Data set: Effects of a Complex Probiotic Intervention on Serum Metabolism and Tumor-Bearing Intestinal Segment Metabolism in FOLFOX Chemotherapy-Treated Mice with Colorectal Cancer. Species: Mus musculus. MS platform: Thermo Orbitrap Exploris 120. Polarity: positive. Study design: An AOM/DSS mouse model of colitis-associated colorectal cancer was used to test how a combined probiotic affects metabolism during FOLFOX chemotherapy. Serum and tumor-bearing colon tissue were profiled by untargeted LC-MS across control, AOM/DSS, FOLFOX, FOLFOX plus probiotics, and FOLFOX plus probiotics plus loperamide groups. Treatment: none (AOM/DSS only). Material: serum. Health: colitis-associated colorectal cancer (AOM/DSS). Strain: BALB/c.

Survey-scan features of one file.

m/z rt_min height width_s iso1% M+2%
138.049 2.02 5.0e5 3 - -
504.342 2.04 2.7e6 3 - -
414.322 2.04 1.7e6 3 27 -
138.055 2.04 1.6e6 3 - -
490.291 2.04 1.5e6 3 - -
760.583 2.04 1.4e6 7 41 -
506.264 2.04 1.4e6 2 - -
436.282 2.04 1.4e6 3 - -
782.570 2.04 1.1e6 8 64 -
562.326 2.04 1.1e6 4 34 -
313.273 2.04 7.4e5 3 - -
86.096 2.04 7.3e5 7 - -
814.686 2.04 6.9e5 6 51 -
466.292 2.04 5.3e5 3 - -
135.003 2.04 3.3e5 4 - -
116.071 2.04 3.2e5 35 - -
538.232 2.04 2.7e5 3 - -
170.117 2.04 2.4e5 3 - -
598.318 2.04 2.3e5 3 - -
834.602 2.04 2.1e5 6 - -
701.558 2.04 2.1e5 3 - -
732.611 2.04 1.8e5 3 - -
432.281 2.04 1.3e5 18 - -
492.249 2.05 2.6e6 3 23 -
786.600 2.05 1.9e6 7 48 -
558.319 2.05 1.5e6 3 30 29
291.070 2.05 1.5e6 5 10 -
452.277 2.05 1.2e6 3 21 -
248.168 2.05 1.2e6 3 - -
584.371 2.05 1.1e6 3 49 -
810.600 2.05 7.8e5 9 61 -
466.329 2.05 6.6e5 3 - -
806.568 2.05 6.4e5 7 53 -
326.196 2.05 6.1e5 3 - -
784.583 2.05 6.0e5 6 50 -
562.350 2.05 5.1e5 3 - -
231.141 2.05 5.0e5 2 - -
498.257 2.05 4.4e5 3 - -
925.519 2.05 4.3e5 4 - -
86.060 2.05 3.8e5 9 - -
300.217 2.05 3.8e5 4 - -
582.293 2.05 3.2e5 3 - -
539.390 2.05 3.2e5 3 - -
737.579 2.05 3.0e5 3 - -
99.055 2.05 2.4e5 32 - -
514.294 2.05 2.4e5 3 - -
128.071 2.05 2.3e5 35 - -
129.102 2.05 2.3e5 14 - -
784.514 2.05 1.6e5 4 - -
650.898 2.05 1.6e5 5 - -
388.254 2.05 1.5e5 20 - -
567.325 2.05 1.5e5 3 - -
139.123 2.05 1.4e5 4 - -
184.003 2.05 1.4e5 13 - -
814.557 2.05 1.3e5 3 - -
100.076 2.05 1.3e5 33 - -
174.103 2.06 2.1e6 3 14 -
412.306 2.06 1.1e6 3 - -
100.039 2.06 4.5e5 21 - -
159.076 2.06 3.8e5 10 - -
171.092 2.06 3.5e5 14 - -
588.366 2.06 3.1e5 4 - -
140.118 2.06 2.4e5 33 - -
130.159 2.06 2.4e5 27 - -
219.076 2.06 2.3e5 8 - -
479.230 2.06 2.1e5 5 - -
526.431 2.06 1.6e5 27 - -
785.515 2.06 1.5e5 3 - -
603.300 2.06 1.5e5 5 - -
151.062 2.06 1.4e5 33 - -
288.217 2.07 2.9e6 3 15 -
85.076 2.07 1.1e6 17 - -
462.335 2.07 4.3e5 2 - -
452.313 2.07 3.8e5 3 - -
279.159 2.07 3.5e5 76 - -
694.422 2.07 3.3e5 8 - -
203.081 2.07 3.3e5 9 - -
130.065 2.07 3.3e5 17 - -
211.039 2.07 3.0e5 6 - -
920.586 2.07 2.7e5 3 - -
84.044 2.07 2.5e5 34 - -
440.279 2.07 2.5e5 3 - -
381.253 2.07 2.3e5 5 - -
228.196 2.07 1.6e5 20 - -
619.272 2.07 1.6e5 3 - -
92.037 2.07 1.6e5 33 - -
188.082 2.07 1.6e5 33 - -
188.023 2.07 1.5e5 5 - -
155.118 2.07 1.4e5 32 - -
205.086 2.07 1.4e5 33 - -
279.093 2.07 1.2e5 33 - -
130.050 2.07 1.1e5 8 - -
127.087 2.07 9.1e4 19 - -
219.174 2.07 8.6e4 19 - -
249.087 2.07 8.5e4 8 - -
386.290 2.08 2.7e6 3 23 -
454.328 2.08 2.5e6 3 24 -
240.102 2.08 2.4e6 5 16 -
440.314 2.08 1.8e6 3 22 -
118.032 2.08 1.2e6 17 - -
169.076 2.08 8.5e5 18 - -
107.049 2.08 3.2e5 35 - -
177.066 2.08 2.3e5 28 - -
101.071 2.08 2.3e5 33 - -
162.066 2.08 2.0e5 17 - -
158.129 2.08 2.0e5 34 - -
196.080 2.08 1.8e5 3 - -
149.071 2.08 1.5e5 33 - -
170.012 2.08 1.3e5 5 - -
226.180 2.08 8.8e4 13 - -
205.061 2.08 8.3e4 13 - -
107.967 2.08 8.1e4 33 - -
96.922 2.08 6.9e4 16 - -
111.055 2.09 2.6e6 5 - -
512.335 2.09 1.6e6 3 27 -
388.306 2.09 1.6e6 3 26 -
128.082 2.09 1.1e6 26 - -
297.144 2.09 6.8e5 2 - -
114.066 2.09 6.0e5 35 - -
552.403 2.09 6.0e5 3 32 -
171.149 2.09 5.4e5 35 - -
356.243 2.09 2.4e5 5 - -
352.151 2.09 2.4e5 5 - -
308.139 2.09 1.8e5 3 - -
145.076 2.09 1.5e5 31 - -
370.174 2.09 1.3e5 3 - -
115.050 2.09 1.0e5 19 - -
215.064 2.09 6.7e4 7 - -
384.275 2.10 1.8e6 3 21 -
332.218 2.10 4.7e5 3 - -
534.319 2.10 4.5e5 3 - -
274.274 2.10 4.2e5 34 20 -
598.290 2.10 3.2e5 3 - -
498.320 2.10 2.9e5 2 - -
583.255 2.10 2.3e5 6 - -
179.118 2.10 1.1e5 33 - -
132.077 2.10 9.2e4 19 - -
112.896 2.10 7.7e4 13 - -
212.092 2.10 7.0e4 3 - -
195.123 2.10 6.9e4 31 - -
124.039 2.10 5.9e4 17 - -
123.092 2.10 5.6e4 29 - -
122.060 2.10 5.2e4 28 - -
256.263 2.10 4.7e4 36 - -
279.134 2.11 1.3e6 3 - -
319.126 2.11 7.9e5 3 14 -
286.201 2.11 5.3e5 5 18 -
335.100 2.11 5.0e5 3 - -
439.365 2.11 4.8e5 3 - -
716.436 2.11 2.9e5 11 80 -
554.382 2.11 2.0e5 3 - -
141.066 2.11 6.7e4 29 - -
512.371 2.13 7.7e5 3 - -
258.108 2.13 4.2e5 4 - -
149.023 2.13 3.6e5 75 - -
126.066 2.13 3.4e5 5 - -
524.277 2.13 3.2e5 3 - -
536.371 2.13 1.9e5 3 - -
273.181 2.13 1.9e5 3 - -
296.064 2.13 1.4e5 3 - -
206.118 2.13 1.3e5 5 - -
354.228 2.13 1.1e5 3 - -
180.066 2.13 8.0e4 3 - -
101.107 2.13 7.6e4 14 - -
106.040 2.13 5.4e4 22 - -
175.050 2.13 4.8e4 15 - -
562.349 2.14 1.3e6 3 30 -
578.322 2.14 8.4e5 3 - -
122.071 2.14 3.9e5 24 - -
186.112 2.14 2.6e5 6 - -
738.449 2.14 2.4e5 11 78 -
550.313 2.14 1.8e5 5 - -
510.320 2.14 1.5e5 3 - -
222.087 2.14 8.9e4 10 - -
673.412 2.14 5.8e4 4 - -
108.056 2.15 1.5e6 9 - -
413.349 2.15 8.2e5 3 - -
500.277 2.15 4.6e5 3 - -
382.259 2.15 1.9e5 3 - -
344.243 2.15 1.8e5 3 - -
135.092 2.15 1.5e5 14 - -
198.062 2.15 1.1e5 3 - -
299.118 2.15 8.1e4 4 - -
88.051 2.15 6.8e4 20 - -
282.222 2.15 6.3e4 38 - -
104.992 2.15 5.8e4 4 - -
246.197 2.15 5.1e4 31 - -
638.499 2.15 4.9e4 4 - -
160.133 2.16 1.4e6 4 8 -
536.335 2.16 1.1e6 4 30 -
526.351 2.16 4.5e5 3 - -
273.048 2.16 2.9e5 4 - -
216.113 2.16 2.6e5 4 - -
199.087 2.16 2.2e5 4 - -
274.201 2.16 2.2e5 5 - -
760.462 2.16 1.9e5 12 83 -
508.340 2.16 1.7e5 3 - -
257.074 2.16 1.4e5 4 - -
600.330 2.16 1.0e5 5 - -
199.108 2.16 6.0e4 29 - -
281.090 2.16 4.9e4 17 - -
360.275 2.17 1.1e6 3 21 -
358.259 2.17 8.6e5 4 - -
333.171 2.17 6.8e5 4 22 -
316.145 2.17 6.2e5 4 21 -
189.114 2.17 1.3e5 13 - -
168.066 2.17 1.0e5 21 - -
284.186 2.17 8.9e4 3 - -
534.318 2.18 7.9e5 4 26 -
150.064 2.18 7.2e5 28 - -
426.322 2.18 6.7e5 4 29 -
550.291 2.18 4.0e5 3 - -
166.038 2.18 2.3e5 21 - -
373.274 2.18 1.3e5 4 - -
355.263 2.18 1.3e5 4 - -
224.074 2.18 1.1e5 4 - -
203.022 2.18 1.1e5 5 - -
265.117 2.18 8.7e4 4 - -
168.074 2.18 8.3e4 18 - -
498.319 2.20 1.5e6 3 - -
538.351 2.20 3.9e5 11 24 -
99.092 2.20 3.3e5 12 - -
139.048 2.20 1.7e5 19 - -
782.475 2.20 1.6e5 10 69 -
372.275 2.20 1.2e5 4 - -
342.228 2.20 1.0e5 2 - -
113.046 2.20 8.5e4 20 - -
259.115 2.20 7.2e4 3 - -
146.093 2.20 6.7e4 18 - -
576.330 2.21 2.6e5 4 30 -
237.149 2.21 1.0e5 3 - -
113.107 2.21 5.9e4 25 - -
509.203 2.21 5.6e4 4 - -
376.142 2.21 5.4e4 4 - -
185.071 2.22 7.0e5 4 11 8
202.098 2.22 5.9e5 4 - -
146.027 2.22 2.4e5 4 - -
361.130 2.22 6.4e4 15 - -
205.097 2.23 9.4e5 3 - -
318.210 2.23 2.1e5 3 - -
180.102 2.23 1.7e5 7 - -
174.079 2.23 1.4e5 20 - -
527.661 2.23 1.3e5 7 70 -
238.053 2.23 1.1e5 3 - -
340.137 2.23 8.8e4 3 - -
578.346 2.23 8.6e4 4 - -
88.112 2.23 6.2e4 21 - -
330.228 2.24 8.3e5 3 19 -
360.275 2.24 5.0e5 3 - -
255.080 2.24 3.0e5 3 - -
272.186 2.24 9.6e4 6 - -
195.113 2.24 9.6e4 5 - -
512.985 2.24 7.7e4 7 - -
85.028 2.24 7.4e4 12 - -
121.032 2.24 5.1e4 14 - -
487.178 2.26 2.9e6 3 21 -
108.056 2.26 2.1e6 10 6 -
282.049 2.26 1.7e6 4 10 7
266.075 2.26 1.6e6 4 9 -
131.082 2.26 7.7e5 32 7 -
130.098 2.26 7.4e5 13 5 -
97.040 2.26 3.8e5 24 - -
552.330 2.26 2.2e5 4 - -
169.061 2.26 2.0e5 33 - -
557.012 2.26 1.7e5 6 102 -
172.097 2.26 1.6e5 4 - -
538.387 2.26 1.6e5 3 - -
114.128 2.26 1.4e5 4 - -
542.338 2.26 1.3e5 5 119 -
571.687 2.26 1.3e5 7 104 -
148.039 2.26 1.2e5 19 - -
204.077 2.26 9.3e4 21 - -
181.109 2.26 8.4e4 29 - -
510.319 2.26 6.2e4 3 - -
233.128 2.26 6.0e4 4 - -
189.160 2.26 5.5e4 10 - -
194.037 2.27 2.9e6 3 11 33
211.063 2.27 1.1e6 3 - -
125.071 2.27 9.4e5 33 - -
220.137 2.27 5.7e5 3 - -
144.066 2.27 4.1e5 7 - -
213.060 2.27 3.7e5 3 - -
81.045 2.27 2.6e5 33 - -
267.059 2.27 2.4e5 4 - -
102.066 2.27 1.8e5 15 - -
206.118 2.27 1.6e5 4 - -
283.033 2.27 9.7e4 3 - -
170.129 2.27 7.1e4 12 - -
343.045 2.27 6.9e4 3 - -
245.077 2.27 6.6e4 4 - -
305.015 2.27 6.3e4 3 - -
367.026 2.27 6.0e4 3 - -
332.243 2.28 1.3e6 2 - -
402.285 2.28 8.7e5 3 24 -
400.269 2.28 5.5e5 4 23 -
365.161 2.28 3.0e5 3 - -
152.071 2.28 2.3e5 21 - -
474.225 2.28 1.8e5 2 - -
158.118 2.28 1.1e5 6 - -
804.488 2.28 1.1e5 11 78 -
374.072 2.28 5.3e4 9 - -
150.077 2.29 1.7e5 4 - -
328.212 2.29 1.0e5 3 - -
586.362 2.29 9.2e4 7 72 -
826.501 2.29 8.6e4 8 76 -
848.514 2.29 5.7e4 10 87 -
175.063 2.30 8.7e5 3 - -
70.029 2.30 4.4e5 30 - -
359.229 2.30 3.9e5 4 - -
294.170 2.30 1.5e5 2 - -
178.086 2.30 1.5e5 3 - -
285.131 2.30 1.3e5 4 - -
118.123 2.30 4.9e4 6 - -
258.109 2.32 3.4e5 4 - -
236.165 2.32 2.9e5 5 - -
143.082 2.32 2.6e5 32 - -
87.092 2.32 2.2e5 12 - -
845.674 2.32 1.6e5 4 - -
398.254 2.32 1.5e5 4 - -
119.064 2.32 1.1e5 10 - -
601.038 2.32 6.4e4 10 87 -
554.346 2.32 6.2e4 3 - -
216.077 2.33 6.0e4 20 - -
148.063 2.33 5.6e4 13 - -
254.994 2.33 4.9e4 3 - -
74.096 2.34 2.4e6 16 - -
129.102 2.34 5.2e5 3 - -
151.087 2.34 2.3e5 14 - -
292.949 2.34 1.4e5 4 - -
276.975 2.34 1.1e5 3 - -
250.038 2.34 1.0e5 3 - -
108.048 2.34 8.7e4 3 - -
316.212 2.36 3.3e5 6 16 -
146.118 2.36 3.3e5 4 - -
87.055 2.36 2.3e5 32 - -
817.644 2.36 1.5e5 2 - -
176.082 2.36 1.1e5 5 - -
139.098 2.36 1.0e5 5 - -
88.087 2.36 6.3e4 3 - -
197.128 2.36 5.5e4 15 - -
615.713 2.36 5.1e4 7 80 -
156.102 2.36 5.0e4 4 - -
126.103 2.36 4.6e4 23 - -
130.098 2.37 1.2e6 3 - -
258.170 2.37 3.4e5 7 - -
112.087 2.37 2.6e5 14 - -
244.079 2.37 2.5e5 8 - -
234.070 2.37 2.2e5 3 - -
448.210 2.37 2.1e5 2 - -
260.053 2.37 1.7e5 8 - -
120.056 2.37 1.2e5 31 - -
360.145 2.37 9.2e4 8 - -
174.112 2.37 7.6e4 3 - -
203.093 2.37 7.0e4 22 - -
133.076 2.37 5.5e4 24 - -
248.103 2.38 2.7e5 4 - -
144.113 2.38 1.3e5 15 - -
664.346 2.38 1.2e5 4 - -
111.058 2.38 8.7e4 3 - -
115.087 2.38 8.3e4 32 - -
644.377 2.38 8.0e4 4 - -
332.243 2.39 3.2e5 3 - -
111.092 2.39 1.7e5 33 - -
204.087 2.39 1.4e5 7 - -
789.613 2.39 1.3e5 5 - -
139.915 2.39 8.7e4 28 - -
182.027 2.39 7.2e4 3 - -
138.077 2.39 6.8e4 29 - -
154.061 2.39 6.3e4 4 - -
123.941 2.39 5.9e4 29 - -
146.060 2.41 2.2e5 5 - -
176.147 2.41 1.8e5 4 - -
259.069 2.41 1.4e5 10 - -
245.099 2.41 1.1e5 3 - -
212.079 2.41 7.4e4 3 - -
188.092 2.41 5.0e4 5 - -
145.052 2.41 4.8e4 3 - -
172.063 2.42 2.1e6 5 - -
191.095 2.42 7.4e5 4 - -
155.060 2.42 5.3e5 4 10 -
174.068 2.42 2.9e5 4 - -
326.146 2.42 2.4e5 4 - -
330.227 2.42 2.3e5 4 - -
388.216 2.42 1.9e5 3 - -
161.071 2.42 1.9e5 6 - -
156.068 2.42 1.8e5 5 - -
158.154 2.42 1.7e5 20 - -
126.055 2.42 1.4e5 33 - -
171.055 2.42 1.3e5 5 - -
118.065 2.42 9.6e4 5 - -
225.207 2.42 7.2e4 29 - -
252.019 2.42 5.8e4 4 - -
131.060 2.42 5.8e4 4 - -
279.232 2.42 4.8e4 7 - -
374.254 2.43 1.6e6 3 19 -
83.060 2.43 7.6e5 35 6 -
782.569 2.43 7.5e5 3 44 -
806.570 2.43 4.9e5 3 51 -
345.135 2.43 4.6e5 6 20 -
100.112 2.43 1.2e5 32 - -
